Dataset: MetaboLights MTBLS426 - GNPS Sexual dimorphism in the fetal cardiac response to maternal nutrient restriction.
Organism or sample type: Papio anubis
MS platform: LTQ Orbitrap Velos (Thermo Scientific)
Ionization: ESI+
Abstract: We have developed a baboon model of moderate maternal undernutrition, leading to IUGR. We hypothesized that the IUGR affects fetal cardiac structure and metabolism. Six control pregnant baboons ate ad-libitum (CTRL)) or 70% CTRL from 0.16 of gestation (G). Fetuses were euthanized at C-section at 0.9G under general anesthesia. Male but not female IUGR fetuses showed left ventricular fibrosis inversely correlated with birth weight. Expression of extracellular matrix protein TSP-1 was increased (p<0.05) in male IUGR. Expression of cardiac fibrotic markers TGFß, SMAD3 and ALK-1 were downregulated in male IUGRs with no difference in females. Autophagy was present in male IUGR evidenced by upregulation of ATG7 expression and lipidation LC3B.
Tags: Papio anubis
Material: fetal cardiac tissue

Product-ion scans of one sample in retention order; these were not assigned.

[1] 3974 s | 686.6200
384.4585 1
411.4625 33
412.4561 78
413.4386 72
441.4875 2
551.6597 8
552.6497 35
553.6347 100
668.7010 1

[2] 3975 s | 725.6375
361.2830 27
362.3813 32
364.3091 100
365.3325 90
395.3924 2
413.5020 4
443.3470 3
485.4710 2
584.6682 6
601.7492 2
627.7338 6
666.6272 19
707.6872 30
708.4711 4

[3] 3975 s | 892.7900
124.9999 3
184.0730 100
315.1928 1
317.2096 2
577.5117 1
609.4453 1
611.4645 2
635.4614 2
636.4635 1
637.4850 2

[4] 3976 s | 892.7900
575.6697 36
576.6524 90
577.6516 83
591.6375 23
592.6432 59
593.6697 66
611.6691 31
613.7340 19
619.6777 31
620.7072 84
621.6846 100
637.6425 27
639.6841 27
761.7775 23

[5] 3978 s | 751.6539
184.1253 23
186.1800 17
361.3856 19
362.4459 17
364.3734 81
388.4308 17
390.3664 100
391.4384 63
478.6802 17
524.6813 35
552.7561 34
610.7287 17
626.9866 20
733.9241 42

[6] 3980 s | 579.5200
135.0623 13
137.0496 10
149.0857 9
239.2303 48
240.2336 40
247.2625 21
248.2595 22
265.2770 100
266.2603 95
313.2924 11
314.3326 13
321.3147 13
322.3354 16
504.6116 17

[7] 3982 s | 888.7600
573.6365 12
575.6185 25
577.6477 3
589.6183 100
591.5991 71
601.6356 34
603.6538 1
615.6254 15
617.5938 58
771.8073 1
853.8168 3
869.8812 2
871.0234 6
871.8454 41

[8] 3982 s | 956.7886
575.5959 11
577.6042 100
578.5952 14
579.6126 12
603.6260 58
639.6316 23
647.7047 8
649.5859 8
665.6119 32
903.8704 44
905.8876 48
921.8316 81
937.9609 10
938.9008 67

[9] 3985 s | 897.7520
557.6233 13
577.6204 14
597.6914 14
613.6141 100
614.6531 33
615.6552 91
616.6767 9
617.6600 13
625.6578 10
640.6627 15
641.6625 51
643.6857 12
838.7612 10
879.9139 77

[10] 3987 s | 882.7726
467.4602 8
481.4925 5
551.6028 100
575.6051 43
577.6498 6
591.6039 98
597.6276 7
599.6216 16
600.6210 8
705.7472 9
719.7381 9
847.8027 14
863.8762 6
864.8749 10

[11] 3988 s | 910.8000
577.6517 24
578.6610 36
579.6483 34
592.6157 18
593.6288 19
602.6377 38
603.6564 43
618.6521 51
619.6509 59
747.7883 23
857.9109 54
859.9039 100
875.9051 83
892.9073 23

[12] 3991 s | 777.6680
95.0854 10
118.9150 6
134.0350 5
184.0730 100
185.0769 27
186.0778 10
242.9798 8
360.0853 6
385.2720 19
386.2784 26
421.4671 6
528.8065 6
578.5219 17
653.6149 7

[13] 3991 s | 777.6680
184.0008 22
385.2933 18
386.3197 32
392.3698 96
393.3954 86
550.6803 20
551.6477 14
577.6835 35
578.6810 100
652.7889 43
653.8915 31
654.7677 79
759.8403 40
760.8490 44

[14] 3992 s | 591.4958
217.2066 57
235.1920 71
253.2347 92
261.2248 26
265.2771 36
271.2104 36
279.2571 100
313.3169 93
335.3397 25
339.3710 48
449.4613 40
493.5842 40
517.6771 26
573.6418 58

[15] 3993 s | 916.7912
591.4815 4
601.6362 100
602.6181 4
603.6574 5
616.6567 8
617.6409 84
618.6544 9
619.6451 59
645.6511 4
799.8452 5
881.9368 4
897.8989 11
898.9198 11
899.8621 26

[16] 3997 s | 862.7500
517.5492 3
547.5959 3
549.5712 2
563.6080 52
565.6232 40
573.6295 4
575.6346 75
576.2682 2
577.6370 6
589.6154 100
591.6292 52
603.6525 4
827.8333 9
845.7838 21

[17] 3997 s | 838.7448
124.9999 1
146.9818 13
184.0732 28
261.2209 1
615.6268 2
633.6422 2
654.6148 18
655.6194 100
778.6071 6
779.6124 42
838.7519 2

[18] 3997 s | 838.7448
184.0056 2
491.5272 2
523.5425 5
541.5692 2
545.5991 2
551.6359 3
565.6140 13
593.6717 3
595.6038 2
655.7803 4
778.8736 35
779.7786 100
803.8425 2
821.8331 11

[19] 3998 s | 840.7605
95.0852 5
124.9995 4
146.9813 4
184.0730 100
185.0764 5
313.2731 5
509.4716 6
510.4750 6
527.4822 7
528.4844 11
656.6202 6
657.6270 17
781.6167 8
840.7537 30

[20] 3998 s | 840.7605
184.0181 23
313.3168 14
509.6722 15
510.5941 21
527.6353 37
528.6050 46
566.6583 29
567.6454 34
584.6614 18
655.7505 22
780.8016 20
781.8155 100
822.9219 42
823.8741 53

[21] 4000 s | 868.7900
184.0229 56
321.3844 14
549.7242 23
551.6951 34
587.6819 32
594.6486 14
595.7015 13
597.7410 13
611.6986 30
612.6376 31
613.6858 100
614.5944 17
615.6784 17
851.0613 22

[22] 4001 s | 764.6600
184.0730 100
185.0765 15
186.0777 7
464.3810 11
465.3847 13
466.3971 11
467.3983 10
492.4108 8
493.4156 10
576.5062 5
577.5095 9
603.5238 11
640.6006 10
705.4818 6

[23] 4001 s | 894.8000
184.0730 100
185.0772 2
293.2084 11
317.2086 6
319.2240 5
549.4830 2
611.4629 12
612.4664 6
613.4789 8
614.4827 4
623.5013 2
637.4792 10
638.4842 4
639.4968 2

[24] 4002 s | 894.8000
319.2811 33
549.6287 54
551.6741 16
575.6698 49
577.6908 71
611.6266 37
612.6613 21
613.6578 100
620.7032 14
621.6572 15
637.6374 28
638.6400 20
639.6752 92
831.9321 22

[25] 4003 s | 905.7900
551.7745 63
552.6504 80
577.6500 95
603.7245 60
605.7681 46
606.7509 40
621.5960 60
623.6546 81
632.6509 50
649.6685 61
774.8166 50
788.8345 38
870.9078 75
887.9715 100

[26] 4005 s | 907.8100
313.3259 25
575.5679 41
576.7475 23
577.8334 90
578.7135 38
602.7964 36
616.6595 27
623.5942 24
625.6212 82
651.6527 50
854.8826 27
856.8392 41
872.8239 52
889.8272 100

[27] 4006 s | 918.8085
95.0854 4
184.0730 100
298.2158 11
305.2486 4
341.2076 3
354.2469 3
577.5182 5
578.5219 7
618.5195 4
619.5261 4
635.4688 3
636.4952 3
661.4758 5
899.7870 5

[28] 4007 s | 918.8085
577.6784 17
578.6863 10
602.7075 12
603.7105 26
604.7458 46
605.7269 54
617.6727 36
618.7020 93
619.6878 100
818.9443 12
883.9465 11
900.0175 15
900.9810 27
901.9560 21

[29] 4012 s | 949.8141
577.6285 6
579.6058 13
580.6170 8
589.6552 6
603.6231 7
604.7157 6
617.6031 9
665.6400 21
666.6220 9
667.6356 18
693.6362 7
914.9459 6
930.9572 8
931.9374 100

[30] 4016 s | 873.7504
277.2065 8
505.4573 8
533.5770 8
577.7014 5
578.6780 7
579.6654 48
589.6083 89
590.6293 12
591.6241 10
599.6249 6
615.6499 5
616.6656 20
617.6319 100
855.8961 33
